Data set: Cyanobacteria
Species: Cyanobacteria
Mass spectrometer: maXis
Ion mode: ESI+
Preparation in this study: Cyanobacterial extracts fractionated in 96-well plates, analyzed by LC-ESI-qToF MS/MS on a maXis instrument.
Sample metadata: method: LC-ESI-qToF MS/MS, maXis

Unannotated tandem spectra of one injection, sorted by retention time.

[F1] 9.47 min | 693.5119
691.448 | 1.00; 691.970 | 0.40; 201.176 | 0.31
255.205 | 0.31; 492.885 | 0.30; 106.048 | 0.28
133.103 | 0.28; 584.210 | 0.27; 226.947 | 0.26
648.426 | 0.26; 367.244 | 0.25; 313.303 | 0.25
351.061 | 0.24; 453.308 | 0.24

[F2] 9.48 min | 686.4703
684.474 | 1.00; 684.967 | 0.81; 682.912 | 0.74
683.431 | 0.71; 683.971 | 0.71; 226.960 | 0.61
537.380 | 0.61; 673.976 | 0.61; 669.535 | 0.56
684.359 | 0.56; 393.095 | 0.55; 407.105 | 0.55
664.682 | 0.55; 392.267 | 0.54

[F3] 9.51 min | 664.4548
662.469 | 1.00; 661.453 | 0.42; 661.954 | 0.27
597.425 | 0.24; 386.204 | 0.22; 155.099 | 0.21
255.247 | 0.20; 463.312 | 0.20; 131.078 | 0.19
337.163 | 0.19; 135.119 | 0.19; 485.070 | 0.19
599.261 | 0.19; 383.230 | 0.18

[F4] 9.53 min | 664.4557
662.452 | 1.00; 661.954 | 0.87; 653.952 | 0.82
500.338 | 0.52; 661.447 | 0.50; 619.396 | 0.48
416.244 | 0.47; 144.081 | 0.40; 265.165 | 0.40
388.107 | 0.40; 644.120 | 0.40; 382.078 | 0.39
255.135 | 0.38; 379.216 | 0.36

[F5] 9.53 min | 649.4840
647.448 | 1.00; 357.113 | 0.50; 320.174 | 0.47
513.856 | 0.47; 647.549 | 0.47; 634.660 | 0.45
403.245 | 0.44; 376.670 | 0.43; 446.908 | 0.43
588.407 | 0.43; 160.123 | 0.42; 633.621 | 0.42
158.959 | 0.41; 329.099 | 0.41

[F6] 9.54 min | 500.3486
459.322 | 1.00; 460.319 | 0.41; 226.949 | 0.24
158.967 | 0.15; 463.340 | 0.14; 461.328 | 0.11
496.816 | 0.11; 489.758 | 0.09; 227.950 | 0.08
362.926 | 0.08; 121.102 | 0.08; 223.141 | 0.08
243.954 | 0.08; 353.194 | 0.08

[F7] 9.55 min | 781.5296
778.549 | 1.00; 777.548 | 0.82; 779.544 | 0.59
495.292 | 0.45; 373.112 | 0.44; 567.313 | 0.42
595.336 | 0.41; 301.092 | 0.39; 455.190 | 0.26
567.448 | 0.26; 511.247 | 0.24; 496.296 | 0.23
554.309 | 0.23; 779.509 | 0.23

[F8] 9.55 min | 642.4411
640.451 | 1.00; 640.392 | 0.79; 625.214 | 0.68
639.398 | 0.55; 576.467 | 0.54; 177.053 | 0.53
565.392 | 0.51; 144.077 | 0.50; 119.083 | 0.48
337.269 | 0.48; 342.342 | 0.48; 639.977 | 0.46
137.097 | 0.45; 369.153 | 0.45

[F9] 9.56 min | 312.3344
289.684 | 1.00; 149.066 | 0.96; 246.862 | 0.95
158.099 | 0.85; 269.092 | 0.82; 136.118 | 0.80
213.081 | 0.78; 247.880 | 0.78; 158.961 | 0.75
170.136 | 0.75; 293.287 | 0.73; 259.833 | 0.71
166.087 | 0.69; 310.324 | 0.69

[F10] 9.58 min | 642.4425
639.938 | 1.00; 640.445 | 0.73; 639.391 | 0.55
367.112 | 0.51; 640.391 | 0.43; 343.208 | 0.37
625.221 | 0.35; 217.126 | 0.31; 144.079 | 0.30
347.309 | 0.29; 633.417 | 0.28; 131.074 | 0.28
273.079 | 0.27; 484.412 | 0.26

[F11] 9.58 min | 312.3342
310.307 | 1.00; 100.031 | 0.50; 262.138 | 0.48
197.196 | 0.46; 220.128 | 0.45; 273.895 | 0.44
54.023 | 0.41; 109.101 | 0.40; 278.018 | 0.37
293.171 | 0.37; 283.209 | 0.37; 269.245 | 0.36
126.964 | 0.35; 164.149 | 0.35

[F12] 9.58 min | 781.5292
679.402 | 1.00; 778.547 | 0.89; 777.547 | 0.60
495.295 | 0.58; 680.404 | 0.46; 567.325 | 0.40
373.110 | 0.30; 226.953 | 0.28; 779.490 | 0.25
496.295 | 0.23; 455.182 | 0.22; 763.493 | 0.21
497.302 | 0.20; 517.353 | 0.20

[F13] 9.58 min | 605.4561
603.393 | 1.00; 161.131 | 0.62; 232.069 | 0.39
423.277 | 0.38; 457.308 | 0.38; 603.474 | 0.38
323.265 | 0.37; 151.110 | 0.37; 241.050 | 0.37
438.799 | 0.36; 251.190 | 0.35; 602.778 | 0.35
164.129 | 0.34; 297.961 | 0.34

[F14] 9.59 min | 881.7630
441.372 | 1.00; 442.373 | 0.54; 443.375 | 0.22
815.517 | 0.21; 877.479 | 0.14; 226.953 | 0.13
288.268 | 0.13; 878.508 | 0.13; 604.274 | 0.13
289.124 | 0.12; 173.970 | 0.12; 539.221 | 0.12
631.430 | 0.12; 451.251 | 0.12

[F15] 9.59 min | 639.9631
536.226 | 1.00; 636.477 | 0.97; 636.963 | 0.97
479.379 | 0.86; 229.186 | 0.84; 438.108 | 0.84
333.180 | 0.83; 492.386 | 0.81; 627.226 | 0.81
158.961 | 0.79; 169.197 | 0.79; 174.940 | 0.78
489.343 | 0.78; 265.172 | 0.76

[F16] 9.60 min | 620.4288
618.424 | 1.00; 601.515 | 0.97; 339.285 | 0.69
337.271 | 0.67; 617.941 | 0.63; 609.424 | 0.59
554.336 | 0.51; 277.219 | 0.49; 340.122 | 0.47
618.530 | 0.44; 602.517 | 0.42; 617.407 | 0.42
309.188 | 0.41; 338.274 | 0.41

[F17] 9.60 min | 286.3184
268.291 | 1.00; 284.327 | 0.94; 226.145 | 0.84
245.108 | 0.83; 138.078 | 0.78; 203.108 | 0.75
231.246 | 0.70; 205.059 | 0.59; 226.174 | 0.59
241.232 | 0.56; 284.279 | 0.56

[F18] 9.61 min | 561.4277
559.380 | 1.00; 453.346 | 0.88; 495.712 | 0.84
558.554 | 0.82; 202.984 | 0.81; 159.119 | 0.76
149.134 | 0.73; 211.874 | 0.73; 439.337 | 0.73
485.367 | 0.73; 523.401 | 0.73; 311.267 | 0.72
427.283 | 0.72; 323.058 | 0.70

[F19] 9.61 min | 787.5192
785.547 | 1.00; 335.256 | 0.85; 535.285 | 0.80
521.310 | 0.78; 496.300 | 0.73; 365.233 | 0.69
175.080 | 0.67; 773.501 | 0.64; 626.255 | 0.62
495.296 | 0.61; 159.112 | 0.60; 311.260 | 0.60
198.139 | 0.56; 235.099 | 0.55

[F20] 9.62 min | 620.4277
617.930 | 1.00; 339.287 | 0.75; 617.412 | 0.34
618.440 | 0.30; 618.926 | 0.28; 158.967 | 0.25
337.274 | 0.24; 603.521 | 0.23; 617.469 | 0.23
583.027 | 0.18; 618.549 | 0.18; 362.954 | 0.18
183.206 | 0.18; 237.166 | 0.17

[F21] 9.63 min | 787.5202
785.559 | 1.00; 537.232 | 0.98; 339.280 | 0.95
519.288 | 0.94; 784.496 | 0.88; 493.269 | 0.87
508.271 | 0.81; 288.961 | 0.73; 611.468 | 0.73
413.718 | 0.71; 243.211 | 0.68; 681.415 | 0.65
739.525 | 0.64; 586.477 | 0.61

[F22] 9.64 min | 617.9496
337.274 | 1.00; 297.227 | 0.75; 338.284 | 0.70
217.118 | 0.67; 474.295 | 0.67; 266.067 | 0.64
601.517 | 0.64; 614.436 | 0.64; 319.057 | 0.63
127.079 | 0.62; 163.149 | 0.62; 309.188 | 0.62
289.066 | 0.57; 319.260 | 0.57

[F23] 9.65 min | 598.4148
595.410 | 1.00; 596.397 | 0.88; 226.946 | 0.71
595.929 | 0.62; 199.138 | 0.60; 314.290 | 0.60
300.292 | 0.57; 544.326 | 0.55; 135.087 | 0.51
207.053 | 0.51; 297.309 | 0.50; 313.280 | 0.49
303.105 | 0.46; 402.338 | 0.46

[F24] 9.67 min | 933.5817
655.330 | 1.00; 681.345 | 0.80; 627.244 | 0.75
656.328 | 0.50; 609.228 | 0.48; 551.225 | 0.42
659.260 | 0.32; 365.101 | 0.29; 682.356 | 0.28
657.331 | 0.27; 587.456 | 0.27; 599.249 | 0.27
660.272 | 0.26; 772.500 | 0.26

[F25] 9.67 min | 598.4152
596.421 | 1.00; 595.915 | 0.66; 587.410 | 0.59
333.206 | 0.50; 596.364 | 0.48; 596.589 | 0.46
595.272 | 0.42; 301.209 | 0.33; 596.280 | 0.33
312.254 | 0.32; 587.908 | 0.29; 278.287 | 0.29
380.781 | 0.29; 588.396 | 0.29

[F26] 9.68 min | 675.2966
584.235 | 1.00; 587.254 | 0.81; 588.266 | 0.79
589.275 | 0.62; 363.110 | 0.52; 643.250 | 0.52
529.251 | 0.48; 644.254 | 0.47; 487.650 | 0.43
364.061 | 0.40; 165.124 | 0.39; 249.091 | 0.39
309.279 | 0.39; 163.115 | 0.39

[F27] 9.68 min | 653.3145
566.289 | 1.00; 507.275 | 0.63; 567.291 | 0.53
620.422 | 0.49; 620.912 | 0.43; 551.258 | 0.42
650.430 | 0.42; 635.415 | 0.41; 173.134 | 0.36
502.236 | 0.34; 188.049 | 0.34; 292.136 | 0.33
316.082 | 0.33; 333.133 | 0.31

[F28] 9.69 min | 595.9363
313.280 | 1.00; 587.403 | 0.79; 593.508 | 0.75
226.956 | 0.68; 339.281 | 0.65; 144.074 | 0.64
575.502 | 0.63; 397.760 | 0.52; 575.717 | 0.52
461.279 | 0.50; 254.141 | 0.47; 153.129 | 0.47
562.371 | 0.47; 525.155 | 0.45

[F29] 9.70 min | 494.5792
288.925 | 1.00; 270.315 | 0.95; 271.315 | 0.71
492.326 | 0.66; 278.901 | 0.61; 327.145 | 0.56
453.341 | 0.55; 287.120 | 0.54; 135.077 | 0.53
474.689 | 0.53; 187.111 | 0.52; 429.333 | 0.52
471.771 | 0.51; 474.277 | 0.51

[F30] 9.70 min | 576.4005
574.405 | 1.00; 565.395 | 0.45; 573.372 | 0.41
309.692 | 0.40; 468.388 | 0.40; 221.145 | 0.36
231.224 | 0.36; 297.326 | 0.36; 313.271 | 0.34
405.742 | 0.34; 477.403 | 0.34; 265.214 | 0.33
321.222 | 0.31; 573.889 | 0.31
